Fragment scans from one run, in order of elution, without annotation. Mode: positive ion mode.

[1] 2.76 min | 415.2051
Ion m/z	219.0987	220.1010	237.1059	413.2665	122.0547	261.1814	156.1086	223.0941	277.0781	203.1775
norm. int.	999	187	176	95	59	58	56	56	50	49

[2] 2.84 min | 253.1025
Ion m/z	253.1046	251.1227	197.1196	193.0838	222.0992	194.0880	243.0981	222.0785	159.0644	157.0476
norm. int.	999	213	159	153	122	110	106	101	93	88

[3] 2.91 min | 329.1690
Ion m/z	329.1739	327.1430	271.1709	211.0571	109.1010	327.2257	249.1428	288.1041	316.1237	262.1213
norm. int.	999	255	111	109	107	90	86	82	78	75

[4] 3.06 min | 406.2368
Ion m/z	406.2381	329.1704	390.2427	388.2258	330.1781	157.1050	372.2274	105.0719	205.0857	391.2466
norm. int.	999	481	288	145	137	127	126	121	117	101

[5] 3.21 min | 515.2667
Ion m/z	515.2708	354.1838	143.0873	512.2473	217.1202	513.2760	513.2391	135.1207	135.0827	477.2183
norm. int.	999	197	130	125	122	116	112	99	98	98

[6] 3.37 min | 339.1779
Ion m/z	149.0226	167.0332	235.0957	253.1060	150.0249	237.0984	321.1735	337.0978	210.1099	339.1777
norm. int.	999	817	779	583	155	125	104	102	92	89

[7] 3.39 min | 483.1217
Ion m/z	483.1265	481.2562	295.1086	481.1249	239.1079	147.0779	242.8764	423.1153	371.1472	399.1774
norm. int.	999	81	77	70	46	45	38	37	36	34

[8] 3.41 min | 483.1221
Ion m/z	483.1260	381.2006	481.2545	443.1740	331.1541	250.1102	144.9671	380.4688	380.1700	145.0726
norm. int.	999	44	38	36	33	25	24	24	24	23

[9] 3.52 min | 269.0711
Ion m/z	269.0751	254.0513	226.0558	207.0625	246.0427	227.0610	163.0351	136.0920	228.0323	105.0766
norm. int.	999	471	396	219	202	105	99	97	90	87

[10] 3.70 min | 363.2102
Ion m/z	363.2136	361.1978	279.2299	149.0966	361.2351	325.2804	273.1870	297.1792	292.9738	354.1413
norm. int.	999	436	223	118	97	96	93	89	80	80

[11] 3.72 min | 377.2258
Ion m/z	377.2294	375.2116	239.0898	321.1662	280.1667	279.1193	105.0663	363.2240	313.1790	361.2329
norm. int.	999	788	416	314	265	263	176	151	140	140

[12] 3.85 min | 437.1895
Ion m/z	437.1932	435.1699	435.2327	434.2384	189.1650	361.2298	302.1306	271.1631	169.0389	380.0481
norm. int.	999	165	161	135	118	99	86	83	81	81

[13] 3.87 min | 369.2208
Ion m/z	367.2441	369.2242	291.1918	212.1024	253.1075	351.2168	275.2063	169.0488	227.0884	95.0840
norm. int.	999	864	229	197	129	123	120	114	100	94

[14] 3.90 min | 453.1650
Ion m/z	453.1648	413.2641	373.1735	375.1888	451.3212	275.1370	372.6909	451.1873	191.1723	203.0103
norm. int.	999	128	121	117	117	113	112	112	110	110

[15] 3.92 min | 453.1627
Ion m/z	453.1671	373.2037	355.3937	311.1574	423.2000	309.1279	339.1626	400.1646	399.8899	451.2345
norm. int.	999	171	114	107	107	101	101	101	96	96

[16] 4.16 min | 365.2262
Ion m/z	365.2277	191.1112	349.2329	310.2060	344.1958	363.1493	269.0558	315.2013	272.0448	363.2479
norm. int.	999	72	51	50	47	47	43	43	42	39

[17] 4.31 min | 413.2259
Ion m/z	413.2296	411.2892	248.0559	358.6766	282.1099	381.1604	386.8666	393.1715	302.1277	363.2560
norm. int.	999	169	121	111	106	106	106	104	102	102

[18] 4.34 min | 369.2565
Ion m/z	369.2609	267.1584	268.1618	293.2084	367.2457	229.1306	333.2020	226.1546	289.1790	289.1369
norm. int.	999	335	221	219	207	182	126	123	109	105

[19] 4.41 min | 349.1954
Ion m/z	349.1981	202.0302	241.0222	288.0865	165.1396	287.2484	340.3157	347.2549	273.9265	282.1571
norm. int.	999	88	88	88	87	79	75	75	74	72

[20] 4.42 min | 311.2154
Ion m/z	291.1977	292.1927	309.2032	183.0700	260.9725	229.0645	246.1602	243.1094	142.8829	217.1616
norm. int.	999	218	206	188	170	156	156	153	147	147

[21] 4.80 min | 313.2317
Ion m/z	313.2341	311.2155	277.2138	293.2058	270.9170	141.0353	247.1790	266.1064	201.1673	245.1120
norm. int.	999	162	89	82	67	60	52	52	48	48

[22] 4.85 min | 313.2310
Ion m/z	313.2344	311.1497	293.2148	311.2170	280.1613	293.1513	279.2290	261.9572	295.1483	223.0228
norm. int.	999	122	97	76	70	62	61	59	58	53

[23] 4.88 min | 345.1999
Ion m/z	345.2043	121.1001	327.1537	343.1452	299.0628	205.8389	239.1102	288.1666	154.1577	285.0363
norm. int.	999	236	166	149	133	125	117	115	113	113

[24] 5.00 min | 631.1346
Ion m/z	207.0629	627.3225	629.3176	499.4640	193.0500	390.0964	595.7761	269.9849	395.2197	352.1375
norm. int.	999	465	421	364	358	358	358	352	352	346

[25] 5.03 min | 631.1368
Ion m/z	631.1434	237.0756	628.3101	238.0682	368.9120	627.3332	502.3055	296.8779	551.7735	590.2791
norm. int.	999	46	36	35	24	24	23	22	22	22

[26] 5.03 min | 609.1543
Ion m/z	207.0639	237.0763	429.1207	163.0390	399.1061	193.0493	591.1506	430.1246	208.0671	238.0787
norm. int.	999	705	547	534	461	276	208	203	163	145

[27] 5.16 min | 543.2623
Ion m/z	543.2664	330.1261	236.1237	336.1789	454.8373	214.1510	465.8033	498.5072	215.0753	329.2378
norm. int.	999	86	76	66	59	58	57	57	56	55

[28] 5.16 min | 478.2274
Ion m/z	207.0639	163.0413	326.3154	322.7263	476.2185	208.0177	342.0657	355.1612	397.0222	219.1636
norm. int.	999	843	556	539	513	469	461	452	434	426

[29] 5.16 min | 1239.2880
Ion m/z	631.1419	632.1447	633.1453	207.0648	631.9183	626.3025	629.1339	429.1219	590.1480	505.4683
norm. int.	999	400	106	60	40	34	31	26	25	24

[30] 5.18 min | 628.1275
Ion m/z	325.2348	207.0650	237.0765	326.2381	208.0660	238.0776	429.1221	626.2939	149.0216	219.0048
norm. int.	999	707	333	235	214	198	189	141	120	105

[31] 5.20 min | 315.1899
Ion m/z	315.1938	313.2324	199.1467	301.7229	247.0419	235.1200	309.1774	241.0658	304.0576	226.0952
norm. int.	999	96	86	83	81	75	75	74	74	73

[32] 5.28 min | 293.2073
Ion m/z	275.1981	219.1746	291.1941	276.2036	163.1087	133.0993	245.1180	220.1783	169.0982	119.0853
norm. int.	999	733	265	172	153	140	119	116	101	91

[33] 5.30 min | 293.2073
Ion m/z	275.2006	291.1923	219.1734	159.1176	276.2006	293.2092	105.0684	185.1386	147.1208	119.0851
norm. int.	999	557	495	254	228	157	149	146	132	127

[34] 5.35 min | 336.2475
Ion m/z	336.2513	165.1114	334.2075	318.2374	194.1145	334.2345	180.1048	94.0253	122.0547	166.1215
norm. int.	999	360	307	249	164	153	126	119	92	92

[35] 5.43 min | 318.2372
Ion m/z	318.2413	316.1964	299.2011	298.1718	309.1803	200.0996	275.0343	301.2626	248.1470	210.8490
norm. int.	999	118	70	53	52	49	49	47	47	46

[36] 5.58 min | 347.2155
Ion m/z	347.2185	303.1800	309.1756	330.6771	285.0432	337.2168	211.1211	299.1629	137.9655	324.1763
norm. int.	999	112	78	75	74	74	70	70	68	68

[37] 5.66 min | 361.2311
Ion m/z	361.2339	359.2227	293.2103	225.1141	281.1648	312.7639	317.8780	220.1280	317.1141	139.1108
norm. int.	999	114	53	47	43	41	41	40	40	39

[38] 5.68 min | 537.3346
Ion m/z	537.3387	496.3574	495.3423	160.1608	232.0957	281.1248	445.9581	307.2375	498.4935	497.3278
norm. int.	999	184	143	93	92	87	87	85	84	82

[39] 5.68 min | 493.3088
Ion m/z	493.3104	453.3247	151.0717	316.0708	444.2742	178.1695	295.2747	449.2173	171.0593	413.2738
norm. int.	999	55	54	54	53	52	51	50	49	49

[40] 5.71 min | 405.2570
Ion m/z	405.2591	235.1134	229.1516	317.1615	301.9089	186.0849	229.0793	349.3483	111.0473	293.2120
norm. int.	999	120	66	64	63	62	61	61	57	56

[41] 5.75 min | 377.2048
Ion m/z	377.2100	283.2077	375.2187	308.1627	313.1636	297.2000	290.0651	334.8957	375.2525	359.2463
norm. int.	999	68	63	56	56	54	52	52	52	48

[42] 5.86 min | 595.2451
Ion m/z	595.2535	575.3262	593.3240	549.3338	496.3436	311.2254	327.1465	403.2443	443.7880	239.0640
norm. int.	999	339	77	72	68	64	64	64	62	61

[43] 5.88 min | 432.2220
Ion m/z	432.2283	385.1589	346.6759	189.1662	345.1323	182.0618	247.0483	213.0780	288.0354	347.6698
norm. int.	999	91	87	86	83	75	75	72	72	72

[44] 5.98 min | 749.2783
Ion m/z	749.2828	361.2364	295.2446	747.3683	323.2205	746.3303	421.2157	641.0729	730.3596	661.2559
norm. int.	999	155	150	130	124	119	111	109	99	96

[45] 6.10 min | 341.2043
Ion m/z	341.2083	325.2133	339.2517	339.1938	315.1965	326.2173	300.1638	309.6883	306.1920	162.0987
norm. int.	999	153	141	123	97	89	60	60	57	56

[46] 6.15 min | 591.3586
Ion m/z	591.3643	443.2729	444.2801	589.3647	589.3203	317.2115	553.3170	588.3729	385.1739	506.8162
norm. int.	999	155	55	42	39	27	27	24	24	24

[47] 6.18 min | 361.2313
Ion m/z	361.2321	359.2196	320.2708	266.8961	342.3011	235.1440	271.2089	273.2252	209.9195	279.0961
norm. int.	999	99	84	78	78	75	75	74	71	71

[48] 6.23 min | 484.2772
Ion m/z	452.2557	484.2806	453.2561	454.2515	246.0888	455.2524	248.0884	456.2635	444.4379	342.1559
norm. int.	999	695	380	347	253	122	104	94	82	80

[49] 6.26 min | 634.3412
Ion m/z	634.3448	369.1790	632.3503	206.7596	211.0575	141.0119	291.1580	361.2206	407.2513	316.2163
norm. int.	999	172	122	115	115	113	113	113	113	111

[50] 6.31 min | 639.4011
Ion m/z	639.4064	315.0886	199.0923	464.7610	464.9197	315.1946	267.2253	313.0710	489.7435	435.1086
norm. int.	999	122	102	95	93	88	85	85	83	80

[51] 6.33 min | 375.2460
Ion m/z	375.2511	373.2361	301.1386	303.6722	325.1481	201.1372	203.1890	213.1299	207.1375	308.2574
norm. int.	999	277	58	55	54	53	49	49	48	48

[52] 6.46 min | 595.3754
Ion m/z	595.3776	593.3775	255.0009	469.2313	279.1098	128.0754	422.9442	462.0098	467.7776	508.2694
norm. int.	999	751	71	71	67	63	63	63	61	61

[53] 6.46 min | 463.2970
Ion m/z	463.3019	461.2923	409.7295	443.3398	377.1925	134.0911	198.9528	398.6971	109.1137	399.3214
norm. int.	999	117	81	81	75	74	73	71	68	68

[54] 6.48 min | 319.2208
Ion m/z	319.2248	317.2077	271.1220	315.1938	247.2000	285.2209	203.1756	171.1190	304.9217	248.1344
norm. int.	999	193	46	40	37	34	33	32	31	30

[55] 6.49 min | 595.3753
Ion m/z	595.3835	593.3747	224.1118	303.6822	527.4633	350.2305	577.3703	149.1039	580.8141	588.3067
norm. int.	999	442	131	119	119	108	106	104	104	104

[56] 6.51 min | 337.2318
Ion m/z	337.2350	177.1240	149.0904	195.1385	335.2531	335.1866	225.0481	308.1377	320.2275	266.1320
norm. int.	999	208	81	70	65	61	56	55	55	50

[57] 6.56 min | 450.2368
Ion m/z	448.2403	447.2439	224.1978	167.0259	448.3224	131.0498	404.1309	146.0666	375.2453	335.0406
norm. int.	999	487	129	107	106	95	90	87	87	85

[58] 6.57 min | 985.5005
Ion m/z	504.2473	506.2469	505.2507	507.2542	508.2612	509.2606	298.0576	802.1710	444.2275	334.1013
norm. int.	999	402	300	106	40	13	12	12	12	12

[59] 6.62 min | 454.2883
Ion m/z	454.2910	391.3507	451.3015	204.1859	169.0259	143.0090	315.2364	323.2127	343.2262	251.0905
norm. int.	999	98	97	93	87	83	82	80	80	77

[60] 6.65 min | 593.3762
Ion m/z	593.3774	319.2235	445.2962	320.2252	446.2956	591.3780	577.7871	180.0769	187.0638	237.8837
norm. int.	999	731	159	129	88	81	69	62	61	61

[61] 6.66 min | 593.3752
Ion m/z	593.3818	319.2244	320.2286	591.3612	445.2950	590.3735	446.2996	291.1882	540.8542	147.0960
norm. int.	999	275	120	91	77	51	48	47	28	27

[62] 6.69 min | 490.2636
Ion m/z	490.2684	357.7010	487.3612	455.2702	448.0958	319.0856	325.2321	464.3221	458.1368	473.1862
norm. int.	999	135	127	111	106	98	98	95	93	93

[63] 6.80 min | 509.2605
Ion m/z	506.2587	507.2668	192.1017	507.3192	505.2414	164.1058	193.1003	223.1366	231.1355	78.8898
norm. int.	999	471	244	162	97	87	80	78	78	77

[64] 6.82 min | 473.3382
Ion m/z	473.3423	470.2997	470.2590	367.7041	418.7539	461.7325	438.1949	431.2397	158.9538	116.8449
norm. int.	999	195	126	95	95	93	90	82	81	80

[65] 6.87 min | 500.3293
Ion m/z	500.3357	440.3143	441.3199	262.1731	497.3376	375.2475	403.3095	247.0329	497.2651	324.7148
norm. int.	999	95	68	20	19	15	15	14	14	13

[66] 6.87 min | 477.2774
Ion m/z	477.2821	418.3317	386.3077	387.3139	208.1655	474.2841	446.3293	419.3253	140.1074	240.1848
norm. int.	999	242	112	107	94	94	92	74	72	61

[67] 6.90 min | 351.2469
Ion m/z	351.2498	261.2244	327.7047	174.1358	252.1324	348.2446	121.0563	185.0060	267.0654	271.3157
norm. int.	999	95	84	76	76	76	69	69	69	69

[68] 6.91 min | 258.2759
Ion m/z	256.2661	209.1014	221.0979	146.0310	163.0300	147.1226	91.8876	189.1685	194.9054	224.1943
norm. int.	999	983	967	950	950	917	852	852	852	852

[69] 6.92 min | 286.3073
Ion m/z	286.3098	284.2996	211.1991	193.0758	269.3047	277.1147	262.1732	268.2964	206.2360	255.1374
norm. int.	999	123	70	69	65	65	64	64	61	58

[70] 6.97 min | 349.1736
Ion m/z	349.1783	333.2794	315.2663	332.2910	334.2859	179.1406	347.2514	249.1875	249.2236	263.1943
norm. int.	999	329	124	118	95	93	93	90	88	84

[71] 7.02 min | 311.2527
Ion m/z	311.2544	309.2035	309.1272	309.2779	213.9784	175.1559	292.0984	219.1394	211.9309	168.0771
norm. int.	999	118	68	58	41	40	37	36	35	34

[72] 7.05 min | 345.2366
Ion m/z	345.2402	237.2197	293.1809	311.1829	343.2257	311.2632	230.1327	112.9924	219.2150	193.1171
norm. int.	999	539	432	428	421	390	341	310	237	219

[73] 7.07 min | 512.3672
Ion m/z	348.2410	348.7401	311.1902	230.1348	349.2436	223.0488	293.1731	193.1141	293.1441	329.1933
norm. int.	999	380	280	273	214	209	160	116	107	107

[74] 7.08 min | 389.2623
Ion m/z	389.2667	311.1906	149.0251	348.2453	387.1614	262.1744	187.1180	170.8133	335.7374	387.2523
norm. int.	999	123	121	114	95	93	70	67	67	67

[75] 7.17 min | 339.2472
Ion m/z	339.2505	337.2704	337.2336	337.1973	260.0721	224.1324	196.1117	281.1770	321.2422	305.0886
norm. int.	999	152	25	25	24	19	16	14	13	13

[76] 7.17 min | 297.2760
Ion m/z	297.2774	95.0839	189.1805	292.8547	221.7700	253.2459	295.7091	267.9767	106.1012	181.1628
norm. int.	999	118	63	54	52	51	51	50	49	49

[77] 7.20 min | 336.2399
Ion m/z	336.2378	235.1745	133.0971	199.1715	224.1363	119.8983	197.1933	295.1614	94.8802	216.0441
norm. int.	999	199	176	170	170	166	166	166	163	163

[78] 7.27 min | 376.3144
Ion m/z	376.3192	299.2523	334.1717	312.2646	185.1321	363.1998	282.2509	317.7365	355.7130	96.0882
norm. int.	999	30	29	29	25	25	24	23	23	22

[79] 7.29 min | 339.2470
Ion m/z	337.2708	339.2505	320.2945	319.3091	164.1554	199.0314	229.0767	319.2249	127.0930	53.0379
norm. int.	999	617	190	139	100	100	100	100	95	93

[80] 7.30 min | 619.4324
Ion m/z	619.4384	607.3058	552.7978	616.3851	544.4993	357.1974	385.1546	457.3234	515.7500	336.1394
norm. int.	999	129	101	100	98	96	96	96	96	94

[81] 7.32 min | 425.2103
Ion m/z	425.2147	311.2561	146.1136	355.2213	154.0811	343.1452	109.0970	139.0030	414.6713	95.0860
norm. int.	999	205	159	127	106	101	97	95	95	93

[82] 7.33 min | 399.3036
Ion m/z	399.3091	299.1899	217.0280	346.4271	342.2512	371.2359	289.1711	329.1477	342.7435	143.0852
norm. int.	999	143	135	99	96	93	90	88	88	87

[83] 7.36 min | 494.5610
Ion m/z	336.2420	336.7433	299.1909	337.2448	494.5635	281.1759	223.0455	338.2324	335.7541	337.7407
norm. int.	999	460	220	212	176	139	106	103	94	66

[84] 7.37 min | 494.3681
Ion m/z	336.2400	336.7445	494.3713	337.2453	224.1346	373.2231	317.1993	299.1906	112.0295	338.7421
norm. int.	999	443	405	179	157	126	120	106	100	82

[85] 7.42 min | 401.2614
Ion m/z	401.2642	399.3084	355.2087	379.2427	317.1933	339.2521	281.1758	234.0930	373.2163	399.2462
norm. int.	999	102	76	67	65	62	61	60	50	48

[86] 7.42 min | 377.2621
Ion m/z	377.2640	347.1754	351.7669	355.2547	241.2074	129.0683	159.1171	263.0955	219.0309	298.9490
norm. int.	999	84	84	80	78	77	77	77	76	76

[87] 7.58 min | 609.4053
Ion m/z	609.4120	319.2239	320.2264	374.2982	607.3997	549.3489	199.1547	226.9485	452.1202	606.4435
norm. int.	999	296	163	116	65	53	51	46	46	46

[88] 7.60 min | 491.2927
Ion m/z	491.2973	370.2197	392.3093	365.1514	335.7682	241.1331	356.7191	432.3027	488.3018	216.0657
norm. int.	999	126	100	93	83	81	81	78	78	77

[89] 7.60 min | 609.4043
Ion m/z	609.4119	319.2227	607.4521	320.2283	570.6558	607.3323	607.3746	358.2997	140.1479	353.2316
norm. int.	999	686	150	142	138	130	122	102	99	99

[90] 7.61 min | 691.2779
Ion m/z	691.2867	688.7835	395.1634	689.2768	449.3331	392.3082	688.2670	309.1354	281.0944	374.3048
norm. int.	999	332	276	272	260	221	216	194	170	138

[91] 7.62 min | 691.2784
Ion m/z	691.2813	365.2679	688.2844	374.3039	392.3122	309.1265	596.2408	689.2673	263.1761	223.0939
norm. int.	999	223	221	206	202	188	180	178	161	155

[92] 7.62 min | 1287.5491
Ion m/z	1287.5618	495.2250	667.2996	753.3085	1078.5308	1001.2786	830.3196	393.3117	611.4023	789.9248
norm. int.	999	119	104	99	87	86	82	81	79	77

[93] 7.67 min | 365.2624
Ion m/z	365.2644	327.2277	267.1662	346.7716	283.1421	310.9925	363.3019	130.9497	362.7465	186.1095
norm. int.	999	196	69	67	63	63	61	52	52	51

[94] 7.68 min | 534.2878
Ion m/z	532.2812	534.2819	277.1411	464.2724	173.1234	450.2390	528.7949	193.1062	531.3945	267.1615
norm. int.	999	563	86	83	76	75	72	71	71	66

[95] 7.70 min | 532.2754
Ion m/z	532.2781	305.1797	395.7302	526.8203	164.1057	403.3248	481.1044	272.1181	151.1161	347.1873
norm. int.	999	92	71	70	67	66	66	64	63	59

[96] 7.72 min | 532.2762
Ion m/z	532.2785	518.2169	502.2122	192.0974	530.3337	499.7397	529.2672	517.2273	181.0587	223.2015
norm. int.	999	107	102	93	93	91	87	86	85	81

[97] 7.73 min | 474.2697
Ion m/z	474.2756	472.3547	369.2181	438.2962	284.0060	439.2384	163.1125	200.9484	309.1879	455.2711
norm. int.	999	92	88	86	83	80	79	75	73	72

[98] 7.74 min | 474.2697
Ion m/z	474.2760	472.3585	437.3186	472.2524	457.2261	329.7014	365.2574	467.2281	434.2520	337.0056
norm. int.	999	50	46	37	31	29	29	29	28	27

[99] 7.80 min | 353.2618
Ion m/z	353.2649	335.2983	142.1555	109.1019	95.0858	110.1053	336.2736	160.9171	212.2099	165.1587
norm. int.	999	186	96	91	74	69	68	66	65	61

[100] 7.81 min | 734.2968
Ion m/z	734.3062	731.2878	281.1020	677.7568	299.1052	731.7961	453.1716	309.1281	364.1364	396.1670
norm. int.	999	316	174	154	139	137	135	130	130	119

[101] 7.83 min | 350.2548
Ion m/z	350.2579	231.1412	335.2921	135.1142	223.0465	212.1985	312.7435	126.1234	209.1484	348.2603
norm. int.	999	440	366	210	198	182	135	126	126	126

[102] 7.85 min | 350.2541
Ion m/z	335.2912	279.2232	210.1867	175.1572	134.1051	315.1630	277.0722	159.1176	191.1821	237.1899
norm. int.	999	379	343	277	246	246	241	236	236	236

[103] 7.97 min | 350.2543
Ion m/z	350.2578	313.2062	295.1938	223.0491	131.0033	313.2757	331.2128	332.2099	149.0106	233.1494
norm. int.	999	128	118	91	82	77	72	57	38	37

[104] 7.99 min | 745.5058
Ion m/z	415.2347	313.2039	295.1947	745.5156	331.2170	699.5013	416.2353	387.2393	314.2070	417.2350
norm. int.	999	962	788	678	436	431	334	304	290	259

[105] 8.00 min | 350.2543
Ion m/z	350.2572	295.1945	131.0046	313.2047	112.0292	223.0475	149.0142	313.2737	335.2970	314.2792
norm. int.	999	100	83	78	59	45	40	36	34	30

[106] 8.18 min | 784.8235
Ion m/z	784.8300	781.3199	781.8348	325.2653	351.2567	353.2496	781.4825	385.1526	395.1684	466.1824
norm. int.	999	277	160	133	131	125	115	112	112	105

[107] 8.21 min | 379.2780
Ion m/z	377.3149	376.3179	376.2688	376.7773	363.2979	187.0723	339.2248	363.2706	304.2615	247.0545
norm. int.	999	816	321	253	190	187	187	185	144	124

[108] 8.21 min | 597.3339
Ion m/z	597.3417	475.3156	349.1744	432.7013	544.4858	435.1475	347.1466	299.1769	549.2894	499.2281
norm. int.	999	72	60	58	50	49	47	46	46	44

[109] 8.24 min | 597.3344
Ion m/z	597.3387	259.0893	246.0884	278.0721	595.3473	363.1494	237.1568	234.0741	150.0705	260.1022
norm. int.	999	37	31	31	24	23	23	22	21	21

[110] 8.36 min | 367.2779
Ion m/z	367.2827	229.0802	328.2262	203.0420	272.7920	354.8172	228.1142	298.1831	329.8566	135.0612
norm. int.	999	82	61	58	54	50	48	48	48	47

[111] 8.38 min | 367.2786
Ion m/z	367.2817	281.1871	327.2273	151.0453	306.0047	228.0961	328.2351	299.1916	327.2625	325.2098
norm. int.	999	105	91	84	83	81	81	80	80	79

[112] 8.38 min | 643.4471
Ion m/z	643.4556	641.4423	485.3183	625.4454	109.1035	266.9359	551.0873	351.1188	512.1141	575.4131
norm. int.	999	160	68	63	62	55	55	51	50	50

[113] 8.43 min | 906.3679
Ion m/z	553.2557	903.8727	904.3621	739.3183	854.8622	309.1345	395.1670	730.4073	557.2117	679.2838
norm. int.	999	941	763	384	361	339	321	303	272	272

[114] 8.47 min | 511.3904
Ion m/z	409.2920	337.2788	211.1328	341.1692	410.2995	509.5816	397.2838	398.3080	350.8985	165.0544
norm. int.	999	558	436	370	370	370	364	326	320	315

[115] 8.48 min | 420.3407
Ion m/z	420.3458	290.2089	402.3352	292.2208	278.2063	249.2045	220.1721	291.2107	353.2672	403.3443
norm. int.	999	688	190	122	119	109	98	86	77	68

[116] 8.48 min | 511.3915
Ion m/z	511.3975	409.2905	325.2320	311.2216	337.2678	338.2816	326.2404	341.1696	341.1391	381.2586
norm. int.	999	399	246	188	123	123	116	92	87	85

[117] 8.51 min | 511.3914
Ion m/z	511.3964	509.2865	409.2959	509.3569	508.5746	493.3839	353.2629	239.1368	98.0395	509.5800
norm. int.	999	198	174	165	120	98	97	92	86	82

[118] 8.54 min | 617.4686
Ion m/z	617.4730	448.2652	614.3801	202.1436	440.1732	159.1224	551.7362	593.2764	597.6817	195.0752
norm. int.	999	77	74	71	69	67	67	67	67	65

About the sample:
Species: Cyanobacteria
Acquired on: maXis
Preparation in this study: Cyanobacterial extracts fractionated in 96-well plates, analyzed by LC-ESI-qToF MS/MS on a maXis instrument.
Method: LC-ESI-qToF MS/MS, maXis
Title: Cyanobacteria
